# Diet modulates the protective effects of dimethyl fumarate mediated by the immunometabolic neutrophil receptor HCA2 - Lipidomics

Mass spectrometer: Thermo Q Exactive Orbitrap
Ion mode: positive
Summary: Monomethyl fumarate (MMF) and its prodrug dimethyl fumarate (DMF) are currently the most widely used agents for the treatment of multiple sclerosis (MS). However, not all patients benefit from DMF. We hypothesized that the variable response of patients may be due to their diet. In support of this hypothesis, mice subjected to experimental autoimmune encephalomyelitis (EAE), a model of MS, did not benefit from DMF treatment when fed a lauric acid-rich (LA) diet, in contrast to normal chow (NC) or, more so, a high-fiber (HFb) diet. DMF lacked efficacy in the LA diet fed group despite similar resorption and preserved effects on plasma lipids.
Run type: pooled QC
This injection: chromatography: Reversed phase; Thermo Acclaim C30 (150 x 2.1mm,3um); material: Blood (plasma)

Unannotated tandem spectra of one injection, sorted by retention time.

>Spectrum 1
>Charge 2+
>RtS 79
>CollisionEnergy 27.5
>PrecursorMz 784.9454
Mass|RA
1419.796|390
1375.773|572
1331.741|566
1287.717|663
1243.694|460
569.316|459
525.290|536
481.264|495
437.237|433
133.086|1000
//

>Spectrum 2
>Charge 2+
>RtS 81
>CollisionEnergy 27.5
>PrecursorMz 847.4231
Mass|RA
1656.887|209
1655.903|1000
847.434|674
183.988|55
//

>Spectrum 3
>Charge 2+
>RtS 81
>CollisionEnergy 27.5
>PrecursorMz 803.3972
Mass|RA
1568.848|210
1567.851|1000
803.406|477
174.205|54
//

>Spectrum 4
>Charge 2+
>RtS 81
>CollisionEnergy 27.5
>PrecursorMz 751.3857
Mass|RA
1464.824|259
1463.824|1000
751.393|461
162.647|71
//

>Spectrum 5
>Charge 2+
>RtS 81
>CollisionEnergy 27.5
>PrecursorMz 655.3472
Mass|RA
1288.723|8
1287.718|47
964.033|8
963.538|8
655.354|1000
177.114|5
133.086|20
//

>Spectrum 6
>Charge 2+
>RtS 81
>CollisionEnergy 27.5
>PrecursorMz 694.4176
Mass|RA
1350.727|69
1349.723|354
1348.726|282
1347.717|64
283.177|67
177.113|274
155.071|83
133.086|1000
131.071|70
111.045|85
//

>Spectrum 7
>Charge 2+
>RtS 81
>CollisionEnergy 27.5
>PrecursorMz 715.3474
Mass|RA
1392.739|146
1391.745|1000
715.349|260
154.638|71
//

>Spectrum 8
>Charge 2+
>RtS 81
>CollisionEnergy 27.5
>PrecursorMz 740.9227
Mass|RA
1331.741|278
1287.719|364
1243.692|356
1199.664|325
1155.637|222
525.290|294
481.264|308
437.238|288
393.211|238
133.086|1000
//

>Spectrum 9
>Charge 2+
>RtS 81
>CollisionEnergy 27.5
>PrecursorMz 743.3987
Mass|RA
1463.828|29
743.406|1000
//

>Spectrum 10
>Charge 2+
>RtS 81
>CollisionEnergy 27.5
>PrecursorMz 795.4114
Mass|RA
1552.878|213
1551.876|1000
795.420|551
172.431|52
//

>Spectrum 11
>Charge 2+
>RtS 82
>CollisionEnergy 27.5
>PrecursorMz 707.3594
Mass|RA
1376.769|229
1375.772|1000
707.367|297
152.863|68
133.085|46
//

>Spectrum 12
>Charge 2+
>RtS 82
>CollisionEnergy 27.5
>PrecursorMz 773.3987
Mass|RA
1508.852|241
1507.849|1000
773.407|509
167.539|49
//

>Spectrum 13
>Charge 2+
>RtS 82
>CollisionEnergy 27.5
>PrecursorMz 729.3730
Mass|RA
1420.794|280
1419.797|1000
729.380|426
157.755|69
133.085|46
//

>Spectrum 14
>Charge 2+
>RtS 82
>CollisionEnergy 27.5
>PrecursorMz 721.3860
Mass|RA
1420.813|9
1419.795|36
721.393|1000
133.086|12
//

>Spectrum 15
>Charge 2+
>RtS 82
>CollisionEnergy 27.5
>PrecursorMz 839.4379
Mass|RA
1640.921|286
1639.930|1000
839.446|768
182.215|52
//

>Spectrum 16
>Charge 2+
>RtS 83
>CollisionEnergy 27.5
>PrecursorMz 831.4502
Mass|RA
1639.924|24
831.459|1000
//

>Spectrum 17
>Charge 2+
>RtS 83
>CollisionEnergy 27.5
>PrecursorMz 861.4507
Mass|RA
1684.946|244
1683.956|1000
861.460|811
187.107|53
//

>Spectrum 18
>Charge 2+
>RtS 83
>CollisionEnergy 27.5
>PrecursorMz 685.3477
Mass|RA
1332.746|213
1331.744|1000
685.354|275
147.972|66
133.086|108
//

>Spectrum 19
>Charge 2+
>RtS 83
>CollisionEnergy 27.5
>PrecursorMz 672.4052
Mass|RA
1305.693|120
1304.689|101
239.150|75
195.124|72
177.112|245
155.070|112
133.086|1000
131.071|87
111.044|81
95.049|73
//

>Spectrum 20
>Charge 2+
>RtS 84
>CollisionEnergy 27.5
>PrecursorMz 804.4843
Mass|RA
1570.853|262
1569.855|331
1568.852|80
283.176|67
177.113|323
155.071|75
137.060|65
134.090|66
133.086|1000
131.071|88
//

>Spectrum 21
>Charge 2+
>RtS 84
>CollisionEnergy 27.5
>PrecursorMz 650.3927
Mass|RA
1261.668|138
1260.680|108
239.149|90
177.113|258
155.071|93
133.086|1000
131.071|97
113.060|94
111.045|98
95.050|72
//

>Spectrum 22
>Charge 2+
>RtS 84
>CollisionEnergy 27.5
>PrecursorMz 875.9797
Mass|RA
1728.986|21
1727.986|16
875.987|1000
133.086|5
//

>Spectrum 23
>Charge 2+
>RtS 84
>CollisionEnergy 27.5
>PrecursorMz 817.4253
Mass|RA
1596.896|220
1595.902|1000
817.434|674
177.323|50
//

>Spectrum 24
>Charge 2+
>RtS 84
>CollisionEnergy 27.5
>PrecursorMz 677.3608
Mass|RA
1332.739|6
1331.742|40
677.367|1000
177.112|12
155.071|5
133.086|46
131.071|5
111.045|8
//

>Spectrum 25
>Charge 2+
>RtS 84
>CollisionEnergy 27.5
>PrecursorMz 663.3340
Mass|RA
1288.719|281
1287.717|1000
663.341|280
177.113|56
143.080|65
133.086|247
//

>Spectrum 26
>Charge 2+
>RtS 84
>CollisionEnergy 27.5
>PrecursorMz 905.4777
Mass|RA
1773.009|235
1772.008|939
905.487|1000
196.891|51
//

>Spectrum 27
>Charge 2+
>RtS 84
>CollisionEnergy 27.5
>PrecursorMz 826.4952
Mass|RA
1614.880|137
1613.882|611
1612.881|542
1611.879|87
375.205|58
283.176|55
177.113|287
155.070|83
133.086|1000
131.070|73
//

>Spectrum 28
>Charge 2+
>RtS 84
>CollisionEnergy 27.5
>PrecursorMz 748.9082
Mass|RA
1347.722|264
1303.689|504
1259.663|459
1215.642|383
1171.615|225
541.264|315
497.239|327
453.211|249
409.185|255
133.086|1000
//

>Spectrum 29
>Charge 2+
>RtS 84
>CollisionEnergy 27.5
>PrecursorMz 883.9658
Mass|RA
1729.976|140
1728.983|1000
1727.984|593
883.974|911
192.111|52
//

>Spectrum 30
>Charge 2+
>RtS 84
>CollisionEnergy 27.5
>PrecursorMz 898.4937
Mass|RA
1774.037|11
1772.979|14
1758.034|17
1351.262|7
898.501|1000
853.753|6
844.741|6
541.472|5
291.888|5
133.086|14
//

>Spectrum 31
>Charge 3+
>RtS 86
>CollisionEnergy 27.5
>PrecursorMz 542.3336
Mass|RA
542.339|1000
459.082|525
452.465|474
395.718|583
337.062|621
328.485|504
263.468|434
202.945|467
193.570|388
133.086|493
//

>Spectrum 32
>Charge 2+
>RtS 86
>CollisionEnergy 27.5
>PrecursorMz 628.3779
Mass|RA
1216.620|67
560.263|79
177.112|187
155.071|79
133.086|777
131.071|62
111.044|70
91.952|63
89.060|1000
87.044|212
//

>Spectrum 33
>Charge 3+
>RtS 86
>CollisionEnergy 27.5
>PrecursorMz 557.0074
Mass|RA
1624.521|878
1542.139|821
1311.632|921
1299.114|807
1291.944|860
1154.155|798
1130.961|726
547.212|717
297.491|680
133.086|1000
//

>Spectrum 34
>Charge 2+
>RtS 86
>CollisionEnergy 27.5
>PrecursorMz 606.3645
Mass|RA
659.957|80
195.124|81
177.113|204
133.086|848
131.071|83
111.044|114
95.050|103
91.953|149
89.060|1000
87.044|361
//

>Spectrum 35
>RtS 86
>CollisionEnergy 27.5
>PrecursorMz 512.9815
Mass|RA
477.187|1000
423.237|216
396.989|254
153.933|163
91.952|484
57.018|916
51.038|133
//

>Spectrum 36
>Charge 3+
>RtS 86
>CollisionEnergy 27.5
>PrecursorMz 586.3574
Mass|RA
901.594|293
541.269|262
437.778|254
433.710|264
260.378|199
229.889|201
177.112|217
155.072|192
137.060|206
133.086|1000
//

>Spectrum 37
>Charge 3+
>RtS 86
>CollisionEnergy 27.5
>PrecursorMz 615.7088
Mass|RA
1783.497|245
1312.149|251
1208.075|242
1001.596|213
601.176|230
380.592|168
290.349|167
221.139|166
177.112|375
133.087|1000
//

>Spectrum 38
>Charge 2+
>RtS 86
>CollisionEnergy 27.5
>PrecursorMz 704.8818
Mass|RA
1259.660|332
1215.633|424
1171.611|497
1127.592|305
541.263|338
497.240|248
453.212|238
365.159|246
177.113|290
133.087|1000
//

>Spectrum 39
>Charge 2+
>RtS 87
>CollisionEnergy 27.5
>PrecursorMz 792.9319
Mass|RA
1435.773|477
1391.748|751
1347.716|718
1303.700|646
1259.656|550
629.318|415
585.289|511
541.267|529
497.236|417
133.086|1000
//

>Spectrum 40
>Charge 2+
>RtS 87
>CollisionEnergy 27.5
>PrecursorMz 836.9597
Mass|RA
1479.800|290
1435.756|478
1391.737|540
1347.722|350
1303.688|437
585.292|421
541.266|412
497.239|385
453.213|305
133.086|1000
//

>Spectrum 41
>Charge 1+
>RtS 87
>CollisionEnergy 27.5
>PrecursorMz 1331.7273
Mass|RA
1331.744|1000
1114.614|23
707.985|25
283.856|20
253.845|23
244.852|20
241.188|21
147.973|68
91.954|49
91.949|27
//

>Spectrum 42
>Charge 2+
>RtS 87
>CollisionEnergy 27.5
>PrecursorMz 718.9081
Mass|RA
1287.696|149
1243.682|185
1199.661|259
1155.637|222
1111.604|143
525.289|143
481.264|178
437.238|155
177.114|165
133.086|1000
//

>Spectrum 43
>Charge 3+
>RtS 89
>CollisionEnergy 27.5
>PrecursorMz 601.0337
Mass|RA
1737.811|560
773.131|417
764.158|441
740.689|401
613.206|399
299.140|862
177.112|556
174.390|246
133.086|1000
132.422|238
//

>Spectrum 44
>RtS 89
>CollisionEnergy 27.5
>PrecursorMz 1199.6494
Mass|RA
1199.666|1000
775.012|59
724.018|62
713.673|58
638.802|53
432.715|57
271.070|63
252.260|52
91.949|79
//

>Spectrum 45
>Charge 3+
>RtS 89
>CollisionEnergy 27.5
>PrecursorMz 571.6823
Mass|RA
1482.343|1000
525.449|710
481.772|661
185.953|576
148.544|465
140.716|514
132.280|542
//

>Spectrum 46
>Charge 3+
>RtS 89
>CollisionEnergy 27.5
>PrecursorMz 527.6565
Mass|RA
689.657|532
686.604|608
616.113|607
582.374|443
481.821|1000
335.412|443
297.211|420
256.294|361
233.511|402
226.658|375
//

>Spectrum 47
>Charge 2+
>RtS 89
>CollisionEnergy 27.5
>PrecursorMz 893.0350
Mass|RA
1746.974|397
1745.949|243
1457.448|123
1402.146|146
398.564|89
285.439|96
260.935|87
177.112|322
134.089|94
133.086|1000
//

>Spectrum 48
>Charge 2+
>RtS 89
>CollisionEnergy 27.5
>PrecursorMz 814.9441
Mass|RA
1435.770|530
1391.749|630
1347.714|666
1303.688|448
1259.653|391
629.322|368
585.295|300
541.268|293
497.241|346
133.087|1000
//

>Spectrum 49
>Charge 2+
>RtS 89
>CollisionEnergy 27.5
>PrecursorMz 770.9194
Mass|RA
1391.719|197
1347.712|504
1303.675|244
1259.632|315
585.287|218
541.262|255
497.235|260
453.210|199
409.183|229
133.086|1000
//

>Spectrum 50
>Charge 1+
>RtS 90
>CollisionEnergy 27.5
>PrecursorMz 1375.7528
Mass|RA
1375.764|1000
566.586|106
382.735|91
271.866|81
118.881|93
103.055|74
//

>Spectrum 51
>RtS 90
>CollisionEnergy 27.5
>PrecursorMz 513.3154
Mass|RA
492.509|122
477.189|280
475.741|124
353.077|112
185.078|393
184.074|1000
104.108|576
91.950|634
57.018|205
57.015|104
//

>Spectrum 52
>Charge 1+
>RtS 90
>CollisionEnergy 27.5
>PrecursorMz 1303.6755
Mass|RA
1153.550|251
563.770|179
382.828|190
91.950|1000
//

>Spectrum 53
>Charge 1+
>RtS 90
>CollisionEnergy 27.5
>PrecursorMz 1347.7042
Mass|RA
1347.721|1000
934.539|72
501.956|66
383.960|65
269.769|58
222.883|66
184.060|70
141.056|57
125.000|55
//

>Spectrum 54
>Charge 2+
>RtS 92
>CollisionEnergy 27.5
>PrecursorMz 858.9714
Mass|RA
1622.525|532
810.837|428
495.962|354
439.236|364
321.133|362
305.796|323
295.464|300
236.275|303
170.695|261
133.086|1000
//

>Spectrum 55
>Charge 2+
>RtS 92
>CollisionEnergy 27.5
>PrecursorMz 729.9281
Mass|RA
1421.779|69
1420.806|185
1419.783|100
371.229|60
283.176|67
177.113|328
155.071|97
133.086|1000
131.071|107
111.045|123
//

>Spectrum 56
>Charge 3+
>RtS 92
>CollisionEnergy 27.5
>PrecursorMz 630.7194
Mass|RA
1284.547|724
895.246|587
501.239|492
414.665|558
395.584|452
277.093|392
194.754|377
133.086|1000
//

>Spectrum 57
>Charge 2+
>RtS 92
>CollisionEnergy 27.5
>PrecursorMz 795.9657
Mass|RA
1552.883|751
1551.891|410
1102.309|205
808.917|211
340.182|140
313.307|151
254.626|123
207.599|130
177.113|249
133.086|1000
//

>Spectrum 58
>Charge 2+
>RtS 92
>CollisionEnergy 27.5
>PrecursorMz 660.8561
Mass|RA
1127.591|229
469.654|188
429.373|206
369.004|317
349.276|173
311.886|167
133.087|379
126.092|167
122.409|178
91.950|1000
//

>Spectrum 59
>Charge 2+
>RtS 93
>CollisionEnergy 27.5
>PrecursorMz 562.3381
Mass|RA
1124.253|433
890.335|383
288.630|429
261.602|387
91.950|1000
//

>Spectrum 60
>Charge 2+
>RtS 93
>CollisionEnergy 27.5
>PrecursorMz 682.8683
Mass|RA
1193.709|224
921.364|225
415.843|237
390.985|1000
315.081|310
289.246|221
245.851|242
133.086|915
111.990|213
104.128|211
//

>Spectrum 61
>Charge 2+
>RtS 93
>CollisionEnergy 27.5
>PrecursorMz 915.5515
Mass|RA
906.608|506
576.407|409
511.421|373
477.865|382
233.047|306
200.520|270
182.332|249
170.176|273
162.334|287
133.086|1000
//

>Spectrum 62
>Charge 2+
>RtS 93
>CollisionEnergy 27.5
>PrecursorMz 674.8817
Mass|RA
1197.034|280
778.810|277
765.260|328
680.457|292
308.559|245
305.690|239
222.089|250
133.086|1000
131.260|260
130.686|239
//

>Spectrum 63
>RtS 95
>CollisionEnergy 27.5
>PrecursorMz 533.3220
Mass|RA
124.087|582
110.111|486
91.953|1000
68.916|424
//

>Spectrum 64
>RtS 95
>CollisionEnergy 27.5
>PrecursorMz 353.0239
Mass|RA
309.038|1000
265.049|375
225.111|451
91.954|343
91.949|367
//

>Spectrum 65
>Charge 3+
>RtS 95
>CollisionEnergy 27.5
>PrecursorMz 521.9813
Mass|RA
1186.626|353
504.278|963
486.267|1000
403.931|298
397.273|464
180.321|167
148.004|421
133.086|183
122.130|149
//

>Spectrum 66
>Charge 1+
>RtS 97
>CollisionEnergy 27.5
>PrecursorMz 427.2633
Mass|RA
427.268|1000
427.147|7
//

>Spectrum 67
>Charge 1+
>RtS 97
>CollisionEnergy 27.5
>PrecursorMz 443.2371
Mass|RA
443.241|1000
406.499|78
266.165|77
257.938|81
156.809|70
91.951|114
85.029|90
//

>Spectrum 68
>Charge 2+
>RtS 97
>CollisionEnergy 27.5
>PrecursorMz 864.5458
Mass|RA
1352.879|291
654.542|235
397.983|254
323.259|504
283.179|234
240.098|232
211.559|207
177.113|332
171.820|168
133.086|1000
//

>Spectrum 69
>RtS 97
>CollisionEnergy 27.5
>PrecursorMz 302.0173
Mass|RA
270.125|868
227.119|1000
158.060|81
112.100|80
//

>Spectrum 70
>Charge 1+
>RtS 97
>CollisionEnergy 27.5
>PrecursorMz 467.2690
Mass|RA
467.274|1000
295.304|16
288.181|16
221.113|16
91.952|39
68.049|12
57.070|13
51.919|46
51.917|13
//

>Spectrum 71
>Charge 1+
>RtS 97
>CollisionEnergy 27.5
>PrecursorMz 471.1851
Mass|RA
253.101|192
237.106|48
235.091|1000
219.175|692
146.061|83
120.081|83
//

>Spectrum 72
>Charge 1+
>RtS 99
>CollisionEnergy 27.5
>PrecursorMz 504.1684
Mass|RA
504.173|107
298.122|51
267.081|1000
238.099|53
203.119|71
179.063|65
175.087|57
146.060|683
125.016|72
//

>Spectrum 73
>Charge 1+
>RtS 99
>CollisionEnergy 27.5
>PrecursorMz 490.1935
Mass|RA
379.271|586
168.219|559
91.953|1000
87.045|529
51.914|489
//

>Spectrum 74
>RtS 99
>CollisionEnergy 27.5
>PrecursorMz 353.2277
Mass|RA
353.231|1000
309.039|6
265.049|5
//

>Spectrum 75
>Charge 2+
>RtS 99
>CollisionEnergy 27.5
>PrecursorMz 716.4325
Mass|RA
1151.856|87
1035.062|84
612.659|88
459.320|87
177.112|227
151.097|105
133.086|1000
125.112|87
124.080|83
111.044|81
//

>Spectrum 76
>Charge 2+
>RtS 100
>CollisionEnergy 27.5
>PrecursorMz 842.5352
Mass|RA
1637.040|293
1592.203|317
1465.458|255
1259.225|263
654.759|245
572.091|248
323.259|575
279.232|314
177.112|240
133.086|1000
//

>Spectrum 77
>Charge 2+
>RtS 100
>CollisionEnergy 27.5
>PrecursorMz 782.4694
Mass|RA
657.809|112
652.988|139
588.539|115
352.368|110
239.150|129
180.068|112
177.113|360
133.086|1000
131.070|117
113.060|121
//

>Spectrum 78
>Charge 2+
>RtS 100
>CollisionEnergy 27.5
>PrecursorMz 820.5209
Mass|RA
1143.842|359
701.055|267
406.282|239
379.328|247
279.233|325
186.084|194
177.112|440
168.754|165
159.471|206
133.086|1000
//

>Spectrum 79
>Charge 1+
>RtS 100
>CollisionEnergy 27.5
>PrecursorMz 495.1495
Mass|RA
495.154|1000
459.175|56
298.817|52
197.850|47
98.109|51
91.950|53
77.986|40
61.026|38
55.017|48
//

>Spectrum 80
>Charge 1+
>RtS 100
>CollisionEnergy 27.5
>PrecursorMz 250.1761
Mass|RA
250.178|1000
209.055|39
91.954|38
//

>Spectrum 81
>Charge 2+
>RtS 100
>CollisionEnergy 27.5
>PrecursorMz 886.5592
Mass|RA
1612.910|477
1245.776|485
1206.758|503
725.061|472
435.624|329
233.906|284
215.238|276
177.115|270
133.086|1000
122.519|250
//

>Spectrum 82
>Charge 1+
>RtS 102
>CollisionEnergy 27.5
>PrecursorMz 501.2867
Mass|RA
501.291|1000
283.149|48
283.123|458
265.113|164
219.175|793
139.099|106
124.087|52
123.080|56
122.072|81
91.953|87
//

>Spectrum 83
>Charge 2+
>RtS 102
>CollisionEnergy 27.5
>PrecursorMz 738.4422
Mass|RA
1264.639|101
433.610|98
322.788|85
280.524|75
177.113|204
146.680|73
142.585|103
133.086|1000
113.060|93
111.084|73
//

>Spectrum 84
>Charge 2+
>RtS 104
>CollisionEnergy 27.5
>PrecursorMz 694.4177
Mass|RA
566.099|123
465.151|127
350.158|118
345.047|133
289.988|141
246.403|131
177.113|218
141.493|115
133.086|1000
113.060|131
//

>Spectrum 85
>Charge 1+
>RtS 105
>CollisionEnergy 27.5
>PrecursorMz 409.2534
Mass|RA
409.257|1000
91.953|7
//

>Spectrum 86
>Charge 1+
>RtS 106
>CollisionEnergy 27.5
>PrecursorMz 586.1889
Mass|RA
576.304|444
555.132|500
539.466|394
518.730|447
184.075|1000
104.107|368
91.955|718
91.949|774
//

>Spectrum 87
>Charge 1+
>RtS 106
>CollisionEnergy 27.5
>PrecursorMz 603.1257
Mass|RA
534.313|229
513.456|226
510.375|276
371.864|252
230.072|201
227.182|222
203.800|229
199.245|211
110.974|216
91.952|1000
//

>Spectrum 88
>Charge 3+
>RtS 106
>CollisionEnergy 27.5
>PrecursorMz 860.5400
Mass|RA
585.264|1000
501.529|896
428.072|710
323.258|707
219.860|625
209.281|587
181.952|533
178.887|542
176.971|592
//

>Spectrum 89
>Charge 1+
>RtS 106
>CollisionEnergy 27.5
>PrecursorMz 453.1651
Mass|RA
453.171|243
227.213|248
210.186|1000
91.952|199
63.920|102
62.961|95
//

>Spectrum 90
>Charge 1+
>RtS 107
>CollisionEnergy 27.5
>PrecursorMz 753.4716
Mass|RA
753.481|1000
307.769|94
202.239|81
191.100|97
133.087|155
101.972|80
100.122|80
91.950|292
89.061|271
71.920|100
//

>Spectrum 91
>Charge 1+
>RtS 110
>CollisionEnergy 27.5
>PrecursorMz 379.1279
Mass|RA
358.799|401
309.171|724
91.954|691
91.949|1000
55.041|354
51.003|277
//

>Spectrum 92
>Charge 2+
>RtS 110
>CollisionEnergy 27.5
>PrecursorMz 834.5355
Mass|RA
1520.041|489
1247.919|331
634.047|299
481.336|365
433.448|273
354.530|283
307.265|748
216.441|265
155.071|275
133.086|1000
//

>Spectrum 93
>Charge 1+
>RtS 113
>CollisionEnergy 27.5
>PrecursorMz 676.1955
Mass|RA
376.767|210
147.021|237
141.091|209
107.026|231
95.007|319
93.011|1000
91.955|230
91.950|330
85.065|235
57.034|672
//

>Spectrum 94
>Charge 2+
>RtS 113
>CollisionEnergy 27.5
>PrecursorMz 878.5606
Mass|RA
1175.421|326
595.293|318
554.229|283
490.344|303
324.259|252
307.262|451
199.655|228
194.316|211
177.113|355
133.086|1000
//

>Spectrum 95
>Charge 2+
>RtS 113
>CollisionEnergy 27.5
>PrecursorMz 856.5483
Mass|RA
749.973|281
307.263|833
256.700|230
177.113|420
153.338|168
144.804|132
141.639|154
133.086|1000
132.524|141
//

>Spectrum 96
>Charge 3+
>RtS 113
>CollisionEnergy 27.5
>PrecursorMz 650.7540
Mass|RA
1004.731|698
383.337|558
371.442|479
359.044|527
315.080|1000
218.462|403
194.263|435
168.390|406
143.148|318
//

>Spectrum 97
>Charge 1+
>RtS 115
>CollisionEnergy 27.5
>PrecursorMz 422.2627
Mass|RA
363.194|580
320.174|199
186.169|225
91.954|279
91.949|207
86.097|1000
//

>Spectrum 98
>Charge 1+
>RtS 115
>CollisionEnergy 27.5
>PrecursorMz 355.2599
Mass|RA
355.264|1000
245.155|48
227.179|52
213.164|43
161.134|42
159.117|46
145.102|39
95.086|55
91.950|59
71.086|48
//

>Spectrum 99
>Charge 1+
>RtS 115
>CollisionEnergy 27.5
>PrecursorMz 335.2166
Mass|RA
335.220|1000
243.916|5
91.953|9
//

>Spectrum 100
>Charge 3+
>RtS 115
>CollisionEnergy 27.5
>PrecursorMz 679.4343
Mass|RA
1859.919|47
701.164|37
679.441|1000
614.186|35
537.334|31
512.842|36
341.894|31
210.512|25
//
